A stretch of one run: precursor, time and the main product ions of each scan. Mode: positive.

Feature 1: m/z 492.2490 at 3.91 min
productMz: [73.0895, 114.1255, 140.0663, 140.0762, 167.0357, 169.1336, 175.0662, 188.0835, 193.0965, 202.1095, 217.0733, 263.0785, 272.0966, 279.1377, 295.1190, 306.2161, 307.1501, 331.1158, 332.0840, 341.1078, 347.1913, 348.2311, 363.2752, 375.1254, 420.2550, 433.2010, 438.2310, 463.2721]
RelativeIntensity: [700, 368, 287, 413, 230, 368, 287, 425, 241, 287, 264, 287, 230, 287, 448, 321, 253, 333, 253, 230, 356, 574, 999, 241, 241, 379, 264, 276]

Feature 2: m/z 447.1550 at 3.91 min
productMz: [123.9352, 125.1091, 150.0679, 150.0762, 209.1496, 219.0794, 247.1090, 257.0246, 258.1588, 271.1674, 286.0303, 288.1434, 291.1434, 304.0915, 311.1359, 321.1866, 325.1378, 348.1678, 353.1324, 361.7856, 362.1000, 371.0521, 373.1074, 385.0605, 403.1078, 417.2345, 429.1569, 430.2303]
RelativeIntensity: [466, 444, 688, 444, 866, 800, 733, 466, 577, 466, 489, 666, 710, 466, 533, 511, 666, 844, 600, 533, 577, 888, 688, 533, 733, 622, 999, 822]

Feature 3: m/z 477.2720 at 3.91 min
productMz: [120.0833, 132.0729, 137.1005, 176.0487, 235.1479, 254.1874, 280.1002, 280.1617, 302.1441, 332.2000, 340.0772, 340.0977, 358.8066, 360.1985, 360.2491, 378.1569, 382.1354, 407.1943, 412.2466, 418.1416, 419.1345, 422.1358, 433.1128, 449.3235, 453.8502, 458.1713, 459.2829, 461.2970]
RelativeIntensity: [368, 368, 271, 242, 833, 262, 310, 368, 233, 407, 291, 223, 484, 242, 252, 329, 271, 310, 271, 233, 223, 329, 291, 999, 378, 262, 233, 368]

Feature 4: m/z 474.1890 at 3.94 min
productMz: [133.0822, 155.0872, 183.0986, 192.0403, 206.1042, 221.0844, 222.0829, 222.1512, 224.1285, 224.9157, 249.0888, 266.0655, 285.1572, 322.0801, 326.1681, 327.0401, 334.2367, 348.1614, 356.0217, 397.1157, 415.1417, 416.0531, 417.1848, 420.2690, 431.1518, 457.1966, 460.0705, 474.1953]
RelativeIntensity: [59, 62, 62, 102, 56, 849, 180, 64, 64, 59, 56, 75, 107, 102, 64, 134, 83, 72, 67, 62, 999, 64, 62, 70, 91, 279, 62, 177]

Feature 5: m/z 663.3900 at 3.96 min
productMz: [81.0731, 128.0435, 181.0623, 282.0747, 313.1148, 425.1310, 433.1230, 447.2914, 471.2349, 472.2032, 501.1558, 503.0875, 504.0683, 507.3268, 518.3224, 519.0692, 546.1768, 550.0867, 550.2524, 550.4233, 553.0894, 580.3101, 591.8287, 603.2710, 619.1705, 645.1447, 647.2908, 647.3616]
RelativeIntensity: [899, 420, 700, 539, 500, 500, 560, 659, 679, 480, 420, 780, 460, 579, 500, 539, 659, 579, 500, 999, 539, 440, 899, 440, 480, 460, 759, 460]

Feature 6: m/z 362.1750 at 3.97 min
productMz: [81.0706, 137.0970, 139.1197, 156.0255, 166.9648, 169.0590, 173.0733, 174.0576, 184.0729, 184.0975, 216.0949, 217.0993, 222.1531, 224.0227, 232.0789, 245.0779, 246.0484, 249.1103, 266.1317, 280.1192, 285.1056, 298.1325, 301.1985, 303.1205, 304.1472, 327.2083, 346.2019, 346.8291]
RelativeIntensity: [346, 400, 413, 400, 360, 480, 586, 360, 293, 440, 373, 346, 293, 373, 373, 320, 320, 307, 293, 346, 333, 999, 373, 346, 346, 333, 546, 307]

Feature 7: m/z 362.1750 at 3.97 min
productMz: [83.0896, 92.0545, 107.0904, 114.0924, 141.0652, 149.1232, 175.1299, 176.0708, 187.0721, 207.0889, 209.1676, 213.0785, 218.0956, 218.1372, 219.1524, 230.1482, 231.0867, 241.1103, 246.9919, 263.0278, 288.0242, 289.1052, 303.1065, 305.1508, 317.1944, 324.3534, 345.2437, 362.1746]
RelativeIntensity: [206, 190, 222, 223, 357, 214, 262, 206, 246, 190, 500, 206, 222, 190, 198, 182, 198, 357, 270, 190, 190, 563, 230, 190, 198, 190, 999, 361]

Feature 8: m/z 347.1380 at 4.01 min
productMz: [100.1133, 120.0783, 136.0685, 136.9395, 161.0850, 174.1145, 199.0540, 201.0365, 201.0935, 211.1180, 215.9567, 226.1157, 237.0812, 239.1022, 240.0732, 246.0788, 261.1328, 263.1394, 264.0947, 265.1042, 265.1821, 271.1497, 289.1545, 289.1653, 301.2191, 307.1045, 329.1586, 330.1596]
RelativeIntensity: [36, 33, 39, 37, 31, 36, 33, 39, 46, 139, 55, 30, 69, 34, 30, 31, 81, 42, 30, 58, 90, 30, 319, 999, 37, 66, 55, 34]

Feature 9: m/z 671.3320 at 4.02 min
productMz: [120.0601, 202.2491, 210.0531, 221.0885, 242.1129, 338.9820, 359.0460, 413.1175, 426.9273, 496.0186, 502.2524, 502.2742, 514.1609, 514.2205, 560.1386, 563.8140, 571.0319, 585.8091, 594.9504, 608.3267, 621.7586, 630.3442, 633.3123, 636.0986, 639.8345, 657.9191, 663.2960, 669.4633]
RelativeIntensity: [233, 252, 215, 243, 411, 224, 373, 289, 261, 224, 205, 607, 233, 196, 476, 243, 196, 224, 196, 999, 205, 392, 215, 205, 243, 653, 383, 467]

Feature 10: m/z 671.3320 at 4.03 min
productMz: [228.2324, 229.1227, 293.2339, 344.1225, 351.1999, 362.1637, 393.2030, 412.0618, 415.1078, 421.9961, 438.1762, 468.2077, 507.2026, 517.8977, 518.2119, 525.1457, 526.2028, 530.2630, 569.1730, 570.0080, 592.3268, 597.5054, 607.2070, 620.8051, 627.7300, 636.4084, 645.6541, 654.3788]
RelativeIntensity: [599, 454, 690, 472, 436, 418, 418, 472, 363, 418, 944, 999, 363, 454, 381, 545, 363, 654, 363, 617, 490, 363, 363, 381, 418, 744, 418, 381]

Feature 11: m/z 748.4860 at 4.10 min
productMz: [150.0627, 209.0836, 232.0557, 251.1034, 254.1929, 268.1683, 469.0038, 470.2288, 484.0852, 519.2763, 585.1790, 606.5687, 614.4429, 617.2348, 619.4336, 633.3019, 636.1191, 645.1655, 650.7797, 689.2350, 696.8013, 704.2867, 724.6802, 733.2847, 734.0483, 737.9546, 742.2725, 746.1953]
RelativeIntensity: [595, 618, 833, 714, 999, 452, 523, 785, 500, 785, 476, 571, 595, 547, 999, 714, 476, 547, 690, 928, 714, 476, 761, 571, 571, 618, 476, 618]

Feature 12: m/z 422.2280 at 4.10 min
productMz: [77.0474, 93.0451, 109.0328, 137.0652, 169.0155, 170.0838, 182.0827, 194.1097, 215.0947, 236.0364, 250.1197, 250.1537, 253.2012, 255.0426, 264.1755, 279.1023, 283.1714, 291.1628, 295.0239, 296.1190, 304.9781, 325.1313, 336.1803, 337.0366, 342.0802, 377.2219, 382.2034, 405.2043]
RelativeIntensity: [978, 416, 416, 500, 437, 416, 500, 541, 770, 416, 458, 416, 479, 604, 416, 562, 479, 666, 895, 520, 437, 500, 520, 687, 541, 999, 500, 791]

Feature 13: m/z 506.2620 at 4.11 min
productMz: [140.0787, 166.0654, 182.0784, 195.1021, 262.0945, 263.0541, 266.1974, 294.0477, 321.0763, 332.0805, 339.8254, 341.0969, 344.0481, 354.2172, 358.0910, 366.1944, 378.0340, 386.1579, 391.0767, 397.1451, 448.2486, 448.7029, 463.3556, 474.2420, 481.1763, 484.8145, 489.2334, 506.2578]
RelativeIntensity: [714, 446, 375, 553, 999, 500, 410, 464, 553, 446, 357, 464, 375, 589, 375, 375, 517, 464, 392, 589, 963, 428, 392, 678, 428, 464, 392, 983]

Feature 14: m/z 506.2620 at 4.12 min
productMz: [72.0842, 106.0783, 112.1118, 170.1524, 172.0167, 181.0565, 199.1217, 217.1535, 272.0588, 272.1694, 293.1489, 309.1741, 351.0535, 355.2030, 359.0207, 361.7318, 363.0228, 373.2001, 390.1095, 393.1640, 393.2782, 394.0587, 400.9861, 402.1185, 417.2316, 418.2494, 441.2180, 454.2042]
RelativeIntensity: [796, 999, 468, 452, 328, 359, 359, 328, 328, 702, 343, 328, 328, 468, 359, 328, 375, 437, 421, 406, 468, 468, 390, 468, 343, 359, 390, 406]

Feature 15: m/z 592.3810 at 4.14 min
productMz: [171.1528, 212.0976, 249.1523, 257.0808, 276.1813, 296.1462, 297.9236, 298.0881, 299.0545, 324.1607, 328.1916, 374.9989, 387.1069, 399.0854, 418.7333, 443.4277, 448.1159, 465.2096, 479.2798, 492.3642, 493.3573, 520.1387, 535.2724, 535.3566, 555.2334, 564.3216, 573.0941, 576.3630]
RelativeIntensity: [296, 312, 296, 312, 296, 328, 624, 390, 328, 640, 546, 375, 375, 343, 655, 999, 296, 343, 686, 546, 328, 390, 296, 312, 421, 312, 312, 312]

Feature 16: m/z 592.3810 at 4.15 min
productMz: [131.0791, 171.0845, 183.1493, 192.0963, 213.0880, 235.0997, 237.0156, 261.0066, 284.1157, 313.1083, 331.1695, 344.1696, 374.1842, 380.1411, 423.0237, 431.1960, 459.3143, 464.4791, 466.1244, 480.0545, 492.3520, 494.1826, 530.5256, 532.3250, 536.3250, 539.3193, 572.6717, 586.9766]
RelativeIntensity: [648, 756, 621, 837, 648, 810, 513, 621, 513, 540, 621, 567, 999, 540, 594, 540, 729, 540, 675, 540, 567, 540, 594, 540, 702, 567, 540, 729]

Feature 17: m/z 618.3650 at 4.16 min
productMz: [86.0974, 150.0935, 220.0662, 223.0647, 230.0779, 262.1543, 297.1682, 298.1584, 306.1408, 384.6588, 403.1021, 406.0555, 432.1098, 436.2646, 446.1210, 478.1202, 483.0626, 488.1714, 504.9767, 519.2669, 535.9557, 541.0720, 559.3442, 566.1482, 578.0234, 579.0213, 600.3296, 607.1612]
RelativeIntensity: [260, 330, 300, 230, 190, 230, 230, 200, 240, 220, 240, 210, 210, 340, 250, 370, 220, 290, 240, 300, 200, 200, 999, 240, 220, 210, 290, 200]

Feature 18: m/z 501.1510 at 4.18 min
productMz: [70.0640, 104.1069, 128.0721, 131.0557, 157.0883, 167.0892, 209.0893, 229.1122, 265.0457, 266.1752, 276.0630, 278.0999, 281.1947, 285.0961, 289.0743, 290.1112, 304.0880, 325.1092, 326.1318, 342.1271, 393.9720, 395.2372, 425.1173, 426.2706, 438.1930, 442.1452, 479.1591, 483.2377]
RelativeIntensity: [294, 538, 384, 999, 384, 346, 435, 307, 307, 359, 359, 320, 423, 897, 359, 794, 947, 320, 320, 346, 346, 602, 474, 294, 410, 294, 576, 423]

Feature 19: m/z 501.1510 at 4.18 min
productMz: [115.0907, 129.1020, 156.0921, 158.0802, 173.0591, 180.1470, 237.1679, 243.1475, 252.1351, 254.1729, 256.1291, 257.0854, 277.1898, 282.1738, 289.2141, 301.1008, 304.0910, 334.7972, 339.1113, 395.1354, 404.0844, 424.2609, 425.1180, 460.0883, 470.1908, 473.1911, 481.1844, 487.1154]
RelativeIntensity: [156, 170, 204, 238, 197, 408, 251, 319, 170, 170, 265, 190, 197, 190, 163, 211, 999, 156, 177, 177, 197, 211, 183, 197, 163, 292, 170, 183]

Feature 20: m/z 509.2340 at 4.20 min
productMz: [81.0332, 98.0774, 128.0622, 140.0703, 169.0507, 196.0706, 203.1159, 231.0298, 240.0240, 260.0017, 276.0694, 278.1624, 279.2195, 311.1935, 326.9752, 327.1220, 338.2059, 341.1651, 353.2468, 372.0673, 378.0269, 379.0583, 399.1311, 403.0647, 427.0634, 449.3024, 479.2366, 491.2516]
RelativeIntensity: [545, 704, 454, 568, 840, 658, 545, 500, 454, 999, 454, 681, 454, 477, 454, 454, 454, 500, 636, 658, 454, 590, 454, 454, 590, 545, 545, 772]

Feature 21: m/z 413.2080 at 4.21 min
productMz: [110.0663, 157.0830, 157.0978, 193.0850, 206.0578, 208.0730, 208.1145, 210.1555, 217.1030, 223.1171, 227.0861, 230.0942, 231.0988, 240.0447, 244.0358, 266.0653, 273.0648, 276.9309, 307.1530, 320.1893, 325.0912, 372.1566, 373.1017, 373.1674, 382.2451, 395.2707, 397.0397, 410.2856]
RelativeIntensity: [513, 418, 999, 608, 338, 405, 850, 378, 324, 486, 364, 310, 351, 351, 392, 338, 405, 446, 432, 392, 324, 378, 338, 405, 338, 324, 392, 688]

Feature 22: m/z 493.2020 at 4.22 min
productMz: [86.0974, 112.1127, 135.0338, 164.1097, 199.1018, 224.0476, 252.9301, 320.1749, 331.1785, 333.0862, 363.1614, 364.0138, 366.7545, 377.2103, 413.1080, 414.6734, 419.1161, 420.2143, 421.2015, 422.2449, 435.0456, 458.2766, 465.2847, 465.2991, 470.2842, 475.7327, 484.1916, 485.3237]
RelativeIntensity: [697, 604, 976, 488, 442, 488, 488, 557, 534, 488, 860, 651, 465, 720, 604, 534, 465, 465, 999, 651, 465, 999, 697, 534, 674, 697, 465, 465]

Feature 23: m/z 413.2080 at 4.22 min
productMz: [102.0811, 123.0441, 127.0747, 128.0020, 132.1091, 144.0824, 157.0871, 161.0791, 180.1095, 181.0769, 182.0906, 185.1278, 203.1235, 205.0941, 207.0608, 239.1519, 240.1946, 249.1033, 254.0962, 257.1582, 282.2154, 305.0296, 325.1612, 334.1089, 338.1268, 372.1502, 373.1453, 393.2159]
RelativeIntensity: [227, 238, 465, 329, 409, 284, 420, 307, 272, 238, 238, 295, 999, 261, 250, 284, 284, 272, 261, 295, 250, 238, 272, 307, 272, 488, 375, 386]

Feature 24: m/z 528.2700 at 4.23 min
productMz: [86.0923, 156.1124, 163.0343, 195.0649, 196.0777, 229.1272, 229.1571, 248.0806, 249.1544, 249.1637, 250.1687, 255.0854, 299.1700, 305.0706, 325.2979, 332.2007, 355.1482, 364.1402, 370.1874, 387.1974, 415.2146, 431.1328, 437.1916, 446.1622, 447.4087, 465.2899, 475.1318, 506.2233]
RelativeIntensity: [285, 452, 274, 999, 285, 309, 309, 404, 345, 333, 285, 309, 285, 345, 345, 309, 416, 416, 285, 369, 535, 464, 297, 392, 392, 333, 452, 333]

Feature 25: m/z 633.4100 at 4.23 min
productMz: [96.0772, 114.0509, 305.1119, 328.1990, 330.8371, 348.1798, 371.1266, 391.1198, 392.2061, 406.2284, 408.1975, 417.0949, 440.0693, 444.1140, 449.1315, 472.1849, 492.2965, 511.7259, 518.2295, 545.1412, 562.3848, 564.2495, 571.1874, 574.2477, 591.2556, 614.0944, 625.8939, 633.4028]
RelativeIntensity: [236, 295, 590, 194, 185, 177, 396, 194, 194, 253, 236, 219, 211, 287, 244, 236, 185, 523, 202, 447, 211, 413, 278, 185, 287, 228, 303, 999]

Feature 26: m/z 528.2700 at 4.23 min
productMz: [98.0973, 99.0581, 142.9955, 144.0773, 184.0728, 209.0177, 234.1351, 247.0900, 249.1493, 266.0587, 270.2061, 288.0619, 293.1527, 301.1326, 313.1125, 313.1397, 370.1350, 381.8767, 385.0509, 413.2314, 435.0336, 440.2577, 447.2373, 470.7746, 482.2778, 489.0334, 494.3130, 496.2168]
RelativeIntensity: [473, 438, 403, 631, 824, 385, 596, 368, 385, 351, 403, 508, 578, 999, 561, 946, 385, 403, 385, 613, 456, 351, 368, 351, 473, 473, 421, 526]

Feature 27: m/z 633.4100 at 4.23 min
productMz: [140.0731, 195.1136, 212.2594, 258.1424, 270.1073, 303.1467, 310.1238, 324.1769, 352.9752, 355.3220, 364.1532, 366.0615, 379.9343, 393.1762, 396.1665, 401.0508, 417.9158, 443.0030, 524.1678, 543.1132, 573.4437, 574.1741, 574.3564, 586.1903, 590.3901, 593.0902, 600.1533, 616.1973]
RelativeIntensity: [269, 471, 258, 258, 348, 269, 292, 314, 337, 426, 303, 404, 292, 292, 258, 438, 494, 370, 303, 426, 999, 550, 269, 269, 438, 281, 269, 269]

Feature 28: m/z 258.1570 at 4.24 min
productMz: [97.0631, 109.0667, 114.0926, 119.0591, 119.0822, 119.0938, 125.0236, 131.0418, 133.0937, 151.0123, 152.0783, 155.0948, 159.0863, 160.1155, 168.0878, 171.0368, 174.1294, 187.1364, 199.0515, 199.9456, 201.1454, 214.1565, 215.1655, 217.0889, 226.1172, 240.1691, 240.1829, 241.1417]
RelativeIntensity: [338, 630, 615, 415, 292, 384, 461, 369, 369, 461, 999, 430, 369, 323, 538, 507, 307, 430, 384, 446, 538, 353, 323, 307, 307, 369, 430, 415]

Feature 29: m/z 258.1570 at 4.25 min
productMz: [70.0692, 74.0571, 91.0548, 97.0635, 107.0804, 110.1041, 114.0876, 125.0600, 131.0592, 139.9825, 145.0704, 149.0912, 150.1235, 162.1272, 162.9468, 172.1340, 174.0783, 177.0896, 179.0594, 200.1436, 201.0517, 211.0987, 212.1279, 217.0787, 217.0842, 222.1221, 235.9932, 240.1406]
RelativeIntensity: [456, 333, 350, 315, 403, 333, 368, 368, 754, 754, 333, 491, 350, 491, 350, 333, 385, 403, 350, 385, 350, 438, 350, 383, 782, 385, 368, 999]

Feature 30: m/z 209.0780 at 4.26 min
productMz: [75.9946, 84.9573, 84.9642, 85.9646, 91.0552, 93.0684, 96.0492, 98.0399, 100.0746, 115.0524, 121.0971, 122.0769, 124.0569, 126.9970, 127.0063, 128.0603, 132.0220, 135.1028, 138.0689, 167.0656, 167.0752, 168.0811, 168.0896, 169.0923, 191.0861, 193.0836, 194.0757, 194.0905]
RelativeIntensity: [191, 343, 999, 106, 106, 101, 101, 141, 116, 111, 186, 106, 191, 106, 196, 101, 131, 126, 106, 271, 307, 216, 106, 126, 402, 156, 219, 560]

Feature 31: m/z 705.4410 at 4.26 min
productMz: [219.0330, 279.1390, 315.1147, 327.0818, 353.1322, 362.1758, 428.1479, 437.0781, 463.1210, 473.6776, 478.3138, 481.1671, 485.0721, 501.0145, 502.1401, 538.5859, 549.0496, 553.6157, 564.7543, 588.3692, 602.2088, 618.0986, 630.0723, 635.3006, 652.2992, 661.3376, 687.2719, 689.3459]
RelativeIntensity: [289, 316, 316, 355, 276, 302, 434, 263, 723, 329, 342, 342, 513, 276, 276, 394, 421, 289, 276, 999, 775, 815, 460, 447, 316, 302, 394, 289]

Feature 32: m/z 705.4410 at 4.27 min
productMz: [143.1090, 148.0625, 185.0806, 209.0813, 226.1206, 236.0309, 259.0888, 297.1109, 372.9645, 433.1282, 452.1263, 459.1733, 488.7718, 495.2812, 501.2754, 513.2993, 547.0285, 601.0983, 612.8898, 613.0087, 632.4738, 633.3820, 665.3491, 672.6105, 681.7463, 687.0428, 689.0663, 705.4491]
RelativeIntensity: [42, 25, 27, 37, 54, 38, 28, 27, 27, 28, 57, 27, 37, 27, 30, 29, 46, 28, 27, 53, 34, 28, 27, 30, 27, 52, 33, 999]

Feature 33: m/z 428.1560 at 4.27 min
productMz: [120.0802, 130.0641, 151.0698, 161.0766, 166.0883, 172.0733, 175.0943, 190.0934, 192.1793, 218.0741, 218.0848, 232.1510, 235.1096, 236.1095, 243.0983, 248.1447, 260.1664, 263.0764, 266.2255, 273.1177, 276.1673, 300.8374, 304.8766, 307.1746, 308.1379, 339.2194, 341.0358, 397.1020]
RelativeIntensity: [585, 92, 42, 46, 55, 57, 94, 50, 104, 67, 67, 42, 999, 46, 65, 115, 42, 53, 99, 80, 62, 44, 83, 50, 48, 42, 83, 106]

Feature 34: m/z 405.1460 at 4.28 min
productMz: [109.0814, 124.1114, 127.0792, 137.0848, 143.0021, 147.0052, 162.0556, 203.9775, 204.9625, 217.1153, 222.9496, 228.1702, 233.1580, 236.9860, 247.0145, 259.1862, 272.1440, 274.9811, 277.1158, 282.9893, 293.1506, 294.0418, 324.7703, 344.1464, 347.1677, 348.1555, 348.1825, 387.1507]
RelativeIntensity: [218, 75, 106, 85, 102, 99, 68, 140, 130, 82, 68, 147, 205, 82, 112, 150, 92, 95, 95, 99, 106, 136, 82, 102, 999, 82, 118, 102]

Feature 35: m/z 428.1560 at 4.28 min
productMz: [103.0608, 104.1091, 112.0766, 120.0817, 121.0838, 128.0511, 133.0877, 139.0869, 140.0648, 149.0226, 175.0833, 175.0949, 209.1220, 215.0921, 217.0941, 229.1722, 235.1105, 236.1275, 237.0553, 289.0903, 314.0834, 314.1599, 329.2957, 366.1723, 391.1733, 393.1112, 411.1791, 428.1620]
RelativeIntensity: [96, 74, 133, 516, 93, 69, 66, 89, 93, 71, 246, 135, 71, 108, 170, 101, 999, 265, 128, 66, 69, 93, 64, 98, 98, 76, 74, 165]

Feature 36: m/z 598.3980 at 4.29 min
productMz: [100.0745, 150.9440, 227.1714, 228.1606, 244.2020, 323.2275, 330.0639, 340.2808, 341.2446, 341.2557, 342.2394, 354.2320, 355.2384, 368.2233, 375.0569, 379.4351, 454.3477, 455.3273, 468.3228, 468.3472, 472.1991, 489.2330, 516.1177, 538.2553, 559.0658, 560.7712, 580.4033, 587.6096]
RelativeIntensity: [239, 214, 509, 999, 182, 270, 207, 176, 246, 535, 226, 245, 189, 226, 258, 182, 239, 264, 170, 283, 182, 446, 189, 207, 258, 452, 679, 289]

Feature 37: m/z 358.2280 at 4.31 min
productMz: [68.0487, 112.1165, 157.1052, 166.1171, 166.1257, 167.0319, 167.1279, 169.0744, 182.1500, 184.1341, 199.1384, 199.1817, 207.0749, 212.9686, 220.1064, 222.1518, 230.1193, 237.1500, 239.1540, 244.1535, 257.0975, 258.1600, 258.1725, 259.1136, 260.0555, 283.0038, 287.0606, 340.1807]
RelativeIntensity: [44, 53, 52, 84, 161, 50, 73, 45, 42, 999, 79, 44, 107, 82, 42, 50, 42, 84, 42, 45, 60, 61, 134, 55, 45, 66, 44, 70]

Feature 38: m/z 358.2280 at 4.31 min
productMz: [109.1031, 120.0816, 128.0849, 138.1250, 164.1019, 166.1208, 166.1336, 167.1268, 184.1331, 190.0807, 224.0717, 225.0237, 226.1658, 245.0959, 249.1519, 251.0486, 257.1316, 258.1035, 258.1676, 258.1855, 259.1104, 260.0699, 276.1834, 277.1861, 281.0280, 286.1083, 297.1293, 340.1509]
RelativeIntensity: [89, 58, 52, 58, 46, 218, 225, 48, 999, 54, 68, 139, 54, 48, 50, 66, 50, 50, 58, 155, 50, 70, 48, 54, 75, 56, 123, 46]

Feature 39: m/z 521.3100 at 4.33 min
productMz: [112.1195, 120.0817, 121.0798, 128.9681, 132.0261, 178.0911, 179.0759, 223.1077, 238.1227, 239.0550, 287.9714, 304.1542, 347.1361, 352.1960, 359.9525, 372.2011, 377.3513, 379.0550, 391.1224, 391.1412, 392.2502, 401.2766, 428.8570, 441.7067, 450.3134, 451.3203, 457.2723, 504.2588]
RelativeIntensity: [418, 279, 256, 290, 244, 999, 279, 279, 244, 256, 464, 279, 302, 279, 279, 290, 418, 279, 302, 244, 256, 290, 372, 279, 267, 302, 302, 302]

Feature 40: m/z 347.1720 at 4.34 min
productMz: [128.1105, 139.0330, 149.9787, 156.0399, 169.0639, 175.9533, 175.9634, 176.0796, 206.0463, 209.0916, 213.0291, 213.0704, 217.0518, 222.0580, 227.1551, 229.1510, 237.0384, 242.1697, 245.1171, 248.1829, 254.1358, 259.0696, 263.1270, 271.1471, 284.1252, 301.1117, 312.1735, 329.1875]
RelativeIntensity: [449, 428, 510, 530, 489, 734, 473, 489, 571, 428, 469, 571, 489, 611, 489, 591, 449, 510, 428, 571, 815, 551, 449, 571, 999, 673, 714, 571]

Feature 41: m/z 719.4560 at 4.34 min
productMz: [156.0673, 164.0809, 221.0413, 265.9124, 286.1092, 403.1446, 425.1884, 479.0866, 501.1932, 513.1914, 514.9678, 523.5599, 533.2419, 544.7747, 564.7797, 574.7444, 580.1927, 620.3812, 624.0806, 627.1597, 651.7131, 661.1956, 663.7644, 666.5782, 670.7791, 674.1076, 679.1469, 690.6827]
RelativeIntensity: [383, 333, 350, 466, 516, 999, 350, 366, 350, 350, 333, 400, 683, 400, 500, 599, 500, 500, 416, 366, 350, 433, 416, 366, 366, 350, 500, 350]

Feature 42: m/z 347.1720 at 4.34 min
productMz: [77.0409, 79.0522, 83.0641, 116.0329, 121.0315, 149.0232, 149.0324, 175.9564, 193.9713, 197.1228, 201.0934, 202.1636, 206.0097, 206.1756, 207.0641, 207.1226, 211.1584, 211.1901, 227.0672, 231.0471, 233.0918, 240.1465, 265.9628, 266.1345, 277.1755, 302.2191, 312.2100, 329.2068]
RelativeIntensity: [403, 964, 946, 684, 386, 386, 736, 508, 999, 438, 508, 631, 386, 842, 456, 561, 491, 456, 403, 438, 403, 473, 403, 543, 964, 508, 701, 473]

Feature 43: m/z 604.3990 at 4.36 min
productMz: [99.0432, 121.0423, 129.1070, 142.0521, 147.1199, 157.0836, 183.0648, 238.0400, 286.1181, 315.1502, 339.0927, 361.1168, 368.2617, 381.2068, 389.1941, 390.0753, 393.2458, 404.2605, 423.0924, 427.9245, 430.1181, 478.1567, 516.9599, 535.6008, 547.2640, 561.3073, 562.2923, 588.3317]
RelativeIntensity: [333, 566, 682, 400, 400, 316, 416, 333, 549, 449, 383, 333, 333, 882, 333, 366, 682, 333, 500, 333, 649, 400, 416, 366, 416, 449, 999, 433]

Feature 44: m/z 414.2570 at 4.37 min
productMz: [100.0407, 100.1180, 111.0728, 112.1077, 114.0885, 133.0621, 134.0663, 154.1308, 168.1362, 184.1323, 185.1385, 227.0611, 227.1430, 251.1051, 260.1701, 263.1318, 278.1776, 278.1925, 297.1324, 331.7372, 341.0079, 374.1647, 378.3163, 378.3313, 396.3212, 397.0508, 397.3524, 414.2616]
RelativeIntensity: [299, 203, 179, 251, 173, 209, 191, 173, 202, 293, 185, 209, 185, 311, 377, 174, 185, 203, 197, 179, 215, 221, 383, 274, 341, 179, 179, 999]

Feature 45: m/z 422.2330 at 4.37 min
productMz: [109.0346, 119.0493, 128.0566, 149.0240, 167.0358, 189.1097, 200.0773, 203.1127, 218.1655, 224.1261, 240.1390, 240.2007, 252.1139, 277.1582, 278.0111, 324.1538, 329.0854, 332.1579, 334.0667, 337.2121, 357.0364, 361.2245, 362.9272, 370.1344, 381.0488, 383.1483, 393.1239, 422.2331]
RelativeIntensity: [333, 563, 320, 320, 474, 999, 307, 282, 461, 320, 282, 307, 333, 294, 307, 333, 371, 525, 294, 551, 474, 563, 397, 359, 384, 307, 397, 780]

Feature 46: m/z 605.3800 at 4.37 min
productMz: [104.1124, 214.1638, 235.1150, 259.0585, 269.0487, 275.1447, 288.1504, 309.2309, 311.1907, 343.1964, 345.1970, 357.1279, 363.1065, 386.4596, 405.2504, 425.1033, 433.2745, 434.6819, 447.1472, 461.3732, 464.1376, 511.3118, 519.2582, 527.2529, 554.3090, 581.7341, 593.8093, 600.9564]
RelativeIntensity: [325, 225, 797, 314, 337, 269, 348, 292, 265, 236, 258, 370, 393, 370, 258, 269, 269, 314, 483, 999, 236, 247, 370, 236, 281, 292, 281, 236]

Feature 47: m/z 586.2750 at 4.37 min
productMz: [99.0601, 140.1143, 143.1049, 143.1220, 185.0892, 194.1227, 224.0354, 249.1572, 284.2245, 285.1670, 293.1355, 315.1689, 348.1384, 366.0508, 374.2135, 398.1206, 424.9492, 431.0842, 442.1629, 443.2818, 444.1880, 464.5193, 496.1327, 504.9400, 527.1822, 529.3237, 543.2512, 578.7803]
RelativeIntensity: [792, 490, 509, 547, 547, 471, 999, 471, 452, 452, 641, 566, 452, 528, 679, 471, 471, 716, 962, 716, 490, 452, 471, 452, 490, 509, 585, 754]

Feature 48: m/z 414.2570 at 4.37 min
productMz: [100.0456, 100.1119, 112.1127, 113.1111, 114.0870, 117.1380, 140.1013, 159.1127, 162.0634, 176.0653, 184.1375, 201.0897, 223.1336, 227.0569, 235.1292, 265.2383, 283.1192, 283.2475, 285.7050, 309.1106, 317.0064, 328.1662, 354.0714, 379.2721, 386.1841, 396.2662, 396.3362, 414.2508]
RelativeIntensity: [217, 551, 202, 194, 303, 365, 225, 233, 202, 241, 249, 249, 784, 256, 233, 264, 202, 412, 241, 217, 225, 280, 412, 381, 202, 999, 583, 295]

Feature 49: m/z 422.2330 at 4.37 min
productMz: [84.0853, 104.1093, 120.0844, 165.1151, 205.1311, 207.0637, 211.1008, 213.0524, 229.0979, 244.0591, 263.1434, 273.0241, 280.0965, 294.9969, 302.2132, 306.8032, 310.1070, 310.9801, 318.0737, 337.1992, 344.1733, 346.9410, 350.1403, 367.1864, 379.2995, 383.9333, 393.1790, 405.2756]
RelativeIntensity: [400, 373, 453, 346, 959, 373, 320, 320, 320, 280, 519, 306, 280, 320, 480, 293, 306, 653, 293, 320, 386, 293, 373, 293, 320, 293, 346, 999]

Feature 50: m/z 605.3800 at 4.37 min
productMz: [207.0708, 213.1226, 215.9981, 263.1537, 264.1581, 274.0818, 274.9272, 280.1664, 297.2049, 333.1751, 353.1756, 371.1409, 376.7436, 376.9698, 380.9340, 381.1255, 391.1290, 391.1815, 393.2373, 407.8452, 422.8445, 459.1738, 481.1754, 482.0330, 530.2604, 547.2086, 578.1781, 588.1172]
RelativeIntensity: [791, 546, 452, 773, 528, 584, 773, 999, 509, 490, 396, 471, 452, 528, 471, 565, 622, 396, 396, 415, 396, 452, 471, 961, 641, 471, 396, 490]

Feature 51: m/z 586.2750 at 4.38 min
productMz: [152.0428, 177.1065, 217.0768, 255.1466, 256.1852, 261.1479, 281.0970, 286.1390, 307.1500, 319.0676, 327.1749, 334.7303, 344.9663, 355.1960, 385.1137, 393.7274, 398.2529, 413.0650, 458.4340, 468.2504, 482.1758, 484.9862, 491.7580, 500.0721, 509.0609, 522.3057, 526.1122, 530.2440]
RelativeIntensity: [312, 312, 312, 312, 312, 328, 453, 312, 453, 328, 375, 562, 375, 328, 406, 718, 531, 453, 328, 765, 359, 406, 562, 515, 328, 500, 999, 453]

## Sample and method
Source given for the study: cover crops
Preparation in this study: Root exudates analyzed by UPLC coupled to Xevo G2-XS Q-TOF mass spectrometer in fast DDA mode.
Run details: material: root exudate
Project: CoverCrop RootExudates LCMS/MS DDA
Tags: cover crops
